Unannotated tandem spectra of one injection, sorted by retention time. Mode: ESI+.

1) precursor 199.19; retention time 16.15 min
peakList = [(66.93,4),(80.99,5),(82.12,3),(83.02,9),(84.11,8),(84.86,3),(87.01,2),(93.94,4),(95.15,2),(96.07,5),(97.00,5),(97.99,5),(100.01,4),(100.96,3),(107.02,3),(107.95,3),(111.01,8),(111.97,2),(114.07,3),(115.04,7),(121.13,2),(121.99,9),(125.15,2),(126.05,2),(129.14,2),(136.15,4),(139.17,2),(142.15,2),(143.02,5),(157.24,8),(157.89,100),(171.13,4),(175.66,2),(181.02,32),(186.74,2),(199.10,85)]

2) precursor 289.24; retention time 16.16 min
peakList = [(106.02,8),(133.14,16),(135.96,4),(147.30,4),(156.09,6),(159.09,24),(171.08,4),(175.15,20),(179.02,3),(195.04,25),(201.08,14),(206.04,17),(210.88,5),(212.36,6),(213.15,13),(215.00,10),(220.86,22),(225.08,10),(227.25,24),(228.14,12),(230.00,21),(231.23,16),(233.14,24),(242.90,6),(244.02,21),(245.47,22),(247.95,70),(250.70,5),(252.94,6),(261.10,68),(261.99,19),(264.10,7),(265.85,9),(271.10,100),(280.30,24),(289.12,16)]

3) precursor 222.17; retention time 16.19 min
peakList = [(118.96,1),(122.88,1),(138.10,2),(140.02,3),(162.98,12),(166.12,1),(176.13,1),(177.08,3),(178.06,13),(180.12,8),(180.91,14),(185.10,5),(188.91,1),(190.09,3),(201.10,3),(201.69,4),(204.05,11),(204.98,100),(209.60,6),(222.19,16)]

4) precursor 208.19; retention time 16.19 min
peakList = [(126.00,3),(133.13,3),(136.16,3),(148.90,14),(152.14,2),(161.88,1),(163.15,3),(163.88,3),(166.17,10),(166.94,52),(178.10,8),(179.97,5),(184.94,13),(187.12,2),(190.03,16),(191.12,100),(208.01,16)]

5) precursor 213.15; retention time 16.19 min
peakList = [(86.28,2),(88.00,11),(97.03,1),(110.91,2),(113.07,1),(118.95,5),(121.08,2),(129.95,1),(130.89,1),(135.21,3),(152.97,3),(155.12,1),(157.00,7),(163.05,4),(165.17,2),(166.89,89),(171.08,7),(171.98,11),(174.98,4),(177.09,12),(181.09,3),(183.09,5),(185.00,3),(185.61,2),(189.69,6),(192.01,3),(194.99,100),(196.12,1),(197.07,2),(201.48,2),(213.05,19)]

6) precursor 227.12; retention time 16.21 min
peakList = [(80.92,3),(90.82,4),(94.88,10),(96.84,19),(101.04,3),(108.92,5),(111.03,3),(113.17,4),(120.95,5),(125.04,3),(127.10,4),(135.18,3),(139.40,5),(140.15,4),(141.04,43),(144.20,3),(147.14,5),(151.14,7),(156.69,3),(158.99,48),(163.06,7),(169.03,6),(170.96,4),(173.95,3),(177.13,16),(181.04,13),(184.28,2),(185.27,9),(185.80,9),(191.42,11),(194.40,3),(195.26,8),(208.31,6),(209.16,100),(218.37,14),(227.09,95)]

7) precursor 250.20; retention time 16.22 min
peakList = [(105.13,6),(109.88,4),(144.95,12),(148.97,6),(151.92,1),(153.06,16),(164.15,13),(175.34,8),(176.03,7),(191.02,13),(193.78,7),(199.04,7),(204.02,14),(204.93,22),(206.00,2),(206.71,16),(208.20,4),(208.94,30),(214.12,8),(217.21,12),(218.21,22),(220.28,19),(222.43,40),(223.22,16),(224.11,8),(227.08,17),(232.11,68),(240.67,9),(250.26,100)]

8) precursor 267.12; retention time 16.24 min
peakList = [(96.96,5),(106.97,4),(119.09,16),(121.10,7),(121.95,5),(145.08,5),(149.14,5),(160.98,6),(169.14,4),(173.17,2),(180.92,7),(184.99,28),(185.75,2),(193.15,14),(195.25,5),(197.24,6),(207.25,15),(210.53,3),(215.03,4),(217.18,35),(219.98,7),(220.93,6),(222.24,5),(223.27,32),(225.02,21),(225.93,13),(231.01,17),(235.20,5),(236.04,5),(238.89,8),(243.85,10),(245.94,4),(249.14,100),(251.24,6),(253.00,1),(267.16,58)]

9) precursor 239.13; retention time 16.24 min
peakList = [(82.91,2),(88.06,3),(88.94,3),(96.89,7),(99.12,1),(125.05,4),(132.97,6),(135.25,5),(147.12,1),(151.02,4),(161.12,4),(162.98,30),(164.81,2),(166.01,2),(177.05,4),(178.40,1),(179.02,100),(189.22,3),(192.66,5),(193.22,13),(197.16,23),(198.09,7),(202.97,10),(204.26,2),(206.98,3),(209.59,3),(211.25,4),(211.96,2),(215.88,3),(218.20,2),(221.04,30),(239.15,25)]

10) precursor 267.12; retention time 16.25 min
peakList = [(87.08,2),(136.09,10),(159.20,11),(185.22,6),(186.15,16),(189.07,11),(190.06,10),(193.92,3),(198.20,5),(209.39,16),(212.04,10),(215.86,24),(223.09,27),(227.06,48),(232.06,36),(240.09,20),(250.12,100),(250.92,23),(252.15,10),(267.41,15)]

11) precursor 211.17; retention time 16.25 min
peakList = [(84.95,1),(105.06,1),(125.08,1),(126.29,2),(133.09,3),(134.97,4),(147.11,4),(149.04,4),(151.22,3),(153.04,1),(155.06,1),(165.17,7),(167.11,4),(168.19,2),(169.08,17),(169.79,11),(175.11,10),(177.04,5),(178.12,1),(179.01,3),(181.20,2),(183.14,2),(190.06,5),(193.11,100),(194.30,21),(195.10,2),(211.06,17)]

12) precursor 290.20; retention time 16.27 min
peakList = [(98.96,10),(115.03,17),(119.07,14),(155.14,4),(156.73,43),(161.03,4),(162.76,8),(170.98,8),(175.16,22),(177.16,18),(189.11,5),(192.89,14),(202.80,5),(204.98,9),(207.04,14),(213.11,4),(215.32,14),(227.00,42),(230.99,12),(231.95,7),(235.23,13),(241.19,4),(245.10,50),(246.10,72),(248.09,11),(249.08,29),(250.01,65),(255.14,27),(261.24,8),(263.33,12),(263.91,9),(270.87,10),(273.12,100),(274.12,7),(276.19,4),(282.14,23)]

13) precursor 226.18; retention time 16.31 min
peakList = [(85.05,1),(106.89,2),(113.95,2),(121.16,2),(126.04,1),(128.11,4),(135.06,5),(144.05,2),(144.96,11),(163.05,18),(164.85,1),(169.90,2),(173.13,2),(176.47,3),(181.13,6),(183.69,2),(184.24,1),(184.87,24),(191.08,5),(194.07,5),(196.23,3),(205.24,3),(206.02,2),(208.08,100),(209.08,2),(213.60,1),(216.61,2),(226.21,40)]

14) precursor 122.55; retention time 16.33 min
peakList = [(57.19,7),(81.02,8),(87.95,7),(96.15,13),(101.50,8),(102.06,100),(103.89,5),(105.00,2),(106.09,10),(122.95,12)]

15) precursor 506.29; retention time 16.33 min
peakList = [(187.03,11),(262.42,5),(282.28,19),(295.26,21),(315.20,21),(378.83,16),(420.33,33),(449.33,22),(470.14,12),(474.24,50),(487.98,100)]

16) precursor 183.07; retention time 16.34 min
peakList = [(123.11,2),(140.87,1),(141.85,27),(155.08,2),(162.48,100),(164.99,8),(171.18,32),(171.68,1),(183.01,2)]

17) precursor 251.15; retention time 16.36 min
peakList = [(87.02,4),(90.80,2),(108.01,4),(116.87,10),(123.09,8),(133.05,3),(135.02,15),(139.97,2),(148.86,2),(153.04,100),(159.39,3),(162.68,3),(163.19,2),(169.21,2),(172.86,6),(175.10,10),(177.00,5),(189.09,6),(191.01,9),(193.10,7),(195.07,19),(201.20,2),(207.23,4),(209.02,4),(209.85,5),(216.09,4),(221.12,3),(222.17,4),(223.25,9),(224.00,2),(227.62,2),(229.97,9),(233.08,45),(234.15,2),(247.29,2),(251.06,75)]

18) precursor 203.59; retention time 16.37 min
peakList = [(81.13,4),(86.87,7),(98.93,9),(101.04,6),(105.04,4),(115.86,6),(119.09,9),(125.95,4),(129.15,16),(131.21,2),(134.20,8),(135.00,11),(141.19,3),(142.98,40),(144.92,10),(147.21,6),(148.03,6),(149.82,15),(157.17,18),(159.42,8),(161.09,14),(161.83,39),(163.37,29),(167.26,8),(168.12,6),(170.93,16),(175.20,8),(176.18,12),(179.21,7),(182.99,8),(185.09,100),(186.12,40),(188.13,15),(189.22,4),(191.83,14),(192.58,8)]

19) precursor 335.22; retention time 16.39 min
peakList = [(110.83,5),(119.09,6),(130.87,6),(149.04,27),(161.08,5),(176.95,8),(201.01,10),(203.28,4),(204.98,21),(207.13,4),(215.00,9),(219.03,4),(222.98,8),(232.83,14),(235.20,4),(237.29,5),(245.10,13),(252.97,9),(253.78,6),(260.37,4),(267.50,8),(271.26,10),(277.24,9),(281.27,20),(282.65,7),(286.94,24),(287.49,8),(289.36,11),(290.86,6),(293.02,9),(294.08,5),(299.28,42),(302.74,5),(314.42,7),(317.11,100),(335.10,7)]

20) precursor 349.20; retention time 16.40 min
peakList = [(136.96,6),(149.02,6),(155.09,3),(159.08,3),(167.05,6),(168.91,3),(187.15,4),(192.99,6),(203.23,6),(211.18,3),(214.96,6),(229.07,3),(232.88,3),(234.98,4),(242.83,4),(243.50,3),(255.17,4),(260.03,6),(269.02,4),(271.45,3),(277.01,5),(281.17,6),(285.13,2),(289.08,6),(290.28,2),(291.26,22),(293.04,6),(295.10,12),(303.22,11),(306.93,6),(308.00,12),(313.22,67),(318.09,7),(331.08,100),(333.24,3),(340.31,4)]

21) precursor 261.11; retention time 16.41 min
peakList = [(104.70,4),(106.90,4),(129.04,2),(138.86,13),(147.10,4),(159.22,7),(174.88,2),(176.99,9),(178.86,3),(184.96,3),(188.27,6),(197.37,13),(200.63,2),(201.17,26),(204.29,3),(204.84,9),(205.35,5),(211.02,5),(215.09,11),(216.07,7),(217.20,5),(219.04,100),(220.00,18),(223.06,5),(223.77,2),(226.17,3),(229.35,6),(230.12,3),(231.15,5),(233.24,10),(240.01,5),(242.45,3),(243.13,50),(244.33,6),(246.18,14),(261.13,2)]

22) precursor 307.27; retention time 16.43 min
peakList = [(107.05,3),(133.03,3),(141.03,2),(144.78,2),(170.13,2),(175.25,3),(187.19,2),(189.15,3),(191.29,2),(205.14,2),(207.48,4),(209.29,7),(221.96,2),(223.05,2),(225.76,6),(229.14,4),(231.17,3),(232.88,10),(234.76,10),(247.04,1),(248.03,8),(250.27,4),(256.88,2),(261.00,13),(261.78,3),(262.82,5),(265.24,3),(266.86,2),(271.17,4),(272.36,2),(289.08,100),(290.04,72),(291.88,3),(297.81,9),(298.67,21),(301.88,2)]

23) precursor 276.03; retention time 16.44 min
peakList = [(95.22,1),(129.98,3),(131.12,2),(133.02,4),(146.90,4),(150.89,5),(159.22,5),(167.78,2),(169.94,2),(171.27,5),(179.05,4),(187.21,3),(190.47,4),(192.25,3),(196.71,6),(197.31,4),(198.12,3),(214.17,3),(215.07,3),(216.08,2),(217.23,3),(230.36,2),(231.01,10),(232.75,2),(234.82,100),(240.20,5),(246.78,1),(248.23,4),(252.59,12),(257.00,4),(257.70,22),(258.20,23),(258.96,7),(264.42,4),(273.95,3),(275.95,17)]

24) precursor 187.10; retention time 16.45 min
peakList = [(80.99,4),(82.83,3),(84.95,9),(87.81,57),(95.00,4),(96.82,10),(99.01,4),(100.97,25),(104.93,5),(109.62,2),(110.93,80),(114.90,25),(116.96,1),(122.88,1),(124.05,1),(124.81,31),(126.93,17),(129.02,34),(130.03,20),(135.95,1),(136.79,2),(142.82,12),(145.01,55),(145.82,100),(151.12,13),(154.89,60),(155.47,6),(159.07,18),(165.92,19),(166.46,15),(168.53,3),(169.13,76),(169.90,10),(173.12,10),(175.25,7),(187.11,28)]

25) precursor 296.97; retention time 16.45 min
peakList = [(119.29,3),(120.98,10),(142.36,3),(144.71,6),(155.22,3),(157.21,3),(161.14,3),(172.11,5),(181.11,4),(185.11,4),(194.93,9),(197.07,10),(198.16,13),(203.03,6),(209.27,11),(219.22,20),(223.33,11),(233.21,4),(237.12,20),(240.04,4),(241.06,9),(251.16,31),(252.11,21),(255.08,4),(255.73,41),(259.34,10),(261.06,54),(265.57,9),(268.04,6),(274.05,10),(276.12,7),(278.23,17),(279.15,100),(280.25,21),(283.03,4),(285.58,7)]

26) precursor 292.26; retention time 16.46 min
peakList = [(121.15,2),(142.12,1),(158.42,1),(175.11,1),(176.36,1),(184.99,4),(188.05,3),(203.87,2),(208.30,2),(219.10,100),(224.48,5),(233.26,2),(234.33,4),(236.63,6),(239.24,3),(247.10,4),(249.13,3),(250.18,6),(250.80,14),(251.78,1),(252.40,2),(261.27,3),(269.05,1),(274.25,10),(275.12,1),(292.28,22)]

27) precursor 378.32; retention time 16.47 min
peakList = [(124.91,3),(144.38,1),(145.06,18),(166.97,2),(193.07,4),(205.17,4),(216.17,5),(216.82,11),(219.23,4),(221.24,19),(259.20,5),(273.12,4),(289.00,6),(292.02,7),(295.07,14),(303.40,7),(315.33,3),(317.84,9),(333.04,20),(336.71,3),(351.42,6),(357.20,12),(360.05,7),(360.92,100),(362.42,3),(368.71,9)]

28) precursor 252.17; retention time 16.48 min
peakList = [(82.79,2),(133.04,3),(134.08,2),(145.25,4),(146.05,11),(153.83,10),(160.03,4),(164.80,4),(167.12,6),(167.99,16),(169.95,4),(172.05,8),(178.03,8),(192.17,1),(193.04,30),(195.28,2),(196.96,3),(206.45,30),(207.11,11),(208.25,1),(209.98,13),(210.90,33),(224.18,32),(234.08,45),(235.08,21),(243.36,4),(252.28,100)]

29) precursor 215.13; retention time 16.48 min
peakList = [(68.93,7),(82.88,2),(94.98,2),(96.90,2),(98.12,1),(100.99,9),(105.13,1),(107.20,1),(110.93,69),(120.96,2),(123.20,2),(124.98,2),(128.94,100),(133.20,3),(135.04,1),(140.91,5),(145.22,3),(147.05,3),(151.08,2),(156.02,3),(159.20,1),(161.08,2),(169.00,4),(171.02,3),(173.04,8),(173.79,17),(179.11,12),(182.99,5),(187.04,7),(197.13,40),(198.20,11),(215.01,16)]

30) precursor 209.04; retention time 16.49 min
peakList = [(71.93,7),(85.12,2),(96.89,18),(107.08,1),(110.73,8),(111.79,1),(120.90,6),(123.08,2),(126.12,3),(127.04,100),(135.17,3),(139.11,2),(149.03,8),(150.06,11),(153.14,14),(163.19,19),(164.17,11),(165.24,8),(166.18,4),(167.19,12),(167.92,35),(174.20,2),(177.07,7),(181.00,18),(190.97,66),(209.14,88)]

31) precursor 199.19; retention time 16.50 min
peakList = [(69.87,3),(80.91,2),(82.05,3),(83.12,3),(84.02,6),(86.02,3),(92.31,2),(93.93,3),(94.87,3),(95.99,2),(97.06,5),(98.04,7),(99.91,4),(107.05,5),(108.02,2),(110.02,3),(110.90,5),(112.10,2),(114.11,2),(121.10,4),(122.03,2),(124.07,3),(125.10,2),(127.03,2),(136.10,3),(141.06,3),(157.09,6),(157.98,100),(163.15,4),(164.21,2),(167.12,2),(171.16,2),(178.13,7),(181.05,23),(186.72,3),(199.13,91)]

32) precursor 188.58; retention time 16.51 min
peakList = [(82.15,1),(83.91,2),(86.94,2),(94.91,1),(105.01,2),(110.86,2),(112.09,6),(116.09,1),(119.03,6),(120.28,2),(121.75,2),(124.74,2),(127.97,5),(129.07,1),(131.99,2),(133.09,1),(138.04,2),(143.20,6),(144.11,4),(145.16,7),(146.04,8),(147.00,7),(147.99,13),(153.20,2),(156.02,6),(157.48,1),(161.02,14),(165.64,2),(167.87,48),(170.05,17),(171.04,100),(172.02,4),(173.07,2),(176.49,9),(177.19,1),(180.16,3)]

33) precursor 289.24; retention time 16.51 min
peakList = [(106.85,6),(108.94,8),(127.13,3),(144.94,17),(175.04,9),(183.20,6),(191.11,6),(195.09,5),(207.24,4),(216.89,19),(219.14,3),(220.82,29),(225.15,7),(226.37,3),(226.89,6),(229.28,4),(230.72,9),(231.26,21),(233.05,3),(235.62,4),(242.18,6),(243.28,6),(244.18,9),(247.08,9),(247.98,56),(253.09,4),(256.92,12),(258.05,2),(259.28,5),(262.24,7),(267.65,18),(270.38,7),(271.26,100),(272.12,30),(279.71,14),(289.01,9)]

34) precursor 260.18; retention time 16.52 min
peakList = [(93.12,5),(105.10,17),(134.06,9),(134.93,8),(136.20,6),(146.19,3),(161.11,6),(166.07,13),(170.95,3),(175.14,9),(188.96,3),(196.21,3),(199.17,2),(201.28,3),(203.21,13),(204.00,15),(211.21,6),(213.17,1),(213.95,5),(214.95,5),(216.09,15),(217.05,2),(218.26,18),(218.92,81),(221.42,1),(223.98,19),(228.09,8),(229.17,8),(233.22,20),(239.08,16),(242.14,14),(242.82,100),(251.09,21),(260.16,53)]

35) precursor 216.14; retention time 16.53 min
peakList = [(69.87,2),(81.07,1),(108.95,2),(109.86,1),(110.94,4),(112.15,5),(117.04,6),(122.05,2),(129.06,13),(130.05,10),(134.09,2),(137.15,1),(138.97,2),(141.20,1),(147.81,2),(156.14,4),(157.01,100),(159.02,37),(160.12,4),(163.08,1),(170.00,2),(171.26,4),(172.09,1),(174.03,10),(174.94,10),(176.00,1),(179.97,7),(188.04,2),(195.34,16),(198.04,36),(198.91,2),(199.45,3),(203.92,2),(216.11,15)]

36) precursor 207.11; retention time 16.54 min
peakList = [(67.06,4),(68.87,58),(73.28,1),(82.98,91),(99.04,1),(103.81,2),(109.15,3),(117.02,1),(118.06,1),(118.94,4),(123.04,2),(125.06,100),(130.82,13),(132.97,8),(135.03,2),(136.24,5),(137.18,3),(139.16,2),(145.08,5),(146.17,2),(147.06,26),(149.19,2),(150.99,12),(157.13,2),(161.71,4),(165.06,22),(165.95,18),(175.06,4),(177.14,4),(178.96,12),(186.12,8),(186.97,2),(189.06,32),(192.11,1),(195.36,11),(206.92,7)]

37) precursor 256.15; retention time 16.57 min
peakList = [(123.96,14),(130.11,100),(133.27,4),(144.03,7),(154.71,13),(155.54,8),(164.99,21),(166.96,9),(171.22,5),(172.86,7),(178.98,42),(184.18,11),(186.84,15),(189.30,5),(193.90,81),(196.76,13),(199.07,32),(200.00,11),(210.04,12),(211.20,25),(214.12,4),(214.96,68),(216.08,13),(218.36,13),(220.24,8),(222.89,12),(226.34,15),(227.03,12),(227.70,14),(228.82,9),(235.27,24),(235.80,6),(237.04,16),(238.13,38),(238.98,55),(256.23,67)]

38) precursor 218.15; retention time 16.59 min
peakList = [(81.05,2),(87.96,1),(90.92,15),(100.00,4),(104.95,12),(113.96,17),(117.05,2),(125.97,33),(129.10,4),(131.18,1),(140.08,12),(141.04,2),(142.99,34),(145.02,44),(156.83,2),(159.03,30),(161.96,1),(168.99,55),(172.05,1),(173.02,2),(176.13,21),(176.96,7),(187.03,100),(195.88,3),(197.18,3),(200.19,7),(200.83,2),(208.36,2),(209.20,3),(218.24,30)]

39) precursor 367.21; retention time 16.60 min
peakList = [(114.99,2),(132.95,3),(151.21,1),(155.20,1),(163.37,2),(185.03,3),(189.08,7),(203.07,9),(205.17,2),(216.75,3),(233.11,1),(237.21,7),(251.24,12),(277.29,2),(281.28,2),(284.30,1),(288.87,2),(295.20,6),(299.14,3),(301.20,2),(307.46,4),(313.07,12),(320.21,5),(320.97,8),(322.10,4),(325.99,4),(331.12,44),(335.36,2),(348.45,3),(349.04,100),(350.31,3),(367.26,6)]

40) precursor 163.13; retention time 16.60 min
peakList = [(55.04,5),(73.03,7),(89.08,30),(89.87,2),(90.89,26),(94.89,7),(100.99,3),(105.06,17),(107.09,100),(119.18,2),(119.91,8),(121.01,31),(121.83,48),(122.50,1),(126.83,1),(135.10,73),(139.95,29),(142.42,14),(145.06,23),(162.96,73)]

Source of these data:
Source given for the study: sea water
Instrument: TSQ Vantage (Thermo Scientific)
Run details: material: surface seawater; setting: coastal bay, surface water; method: reverse phase LC, TSQ Vantage SRM, ESI
Study: MetaboLights MTBLS293 - GNPS Metabolites from surface seawater collected in Narragansett Bay
Tags: sea water
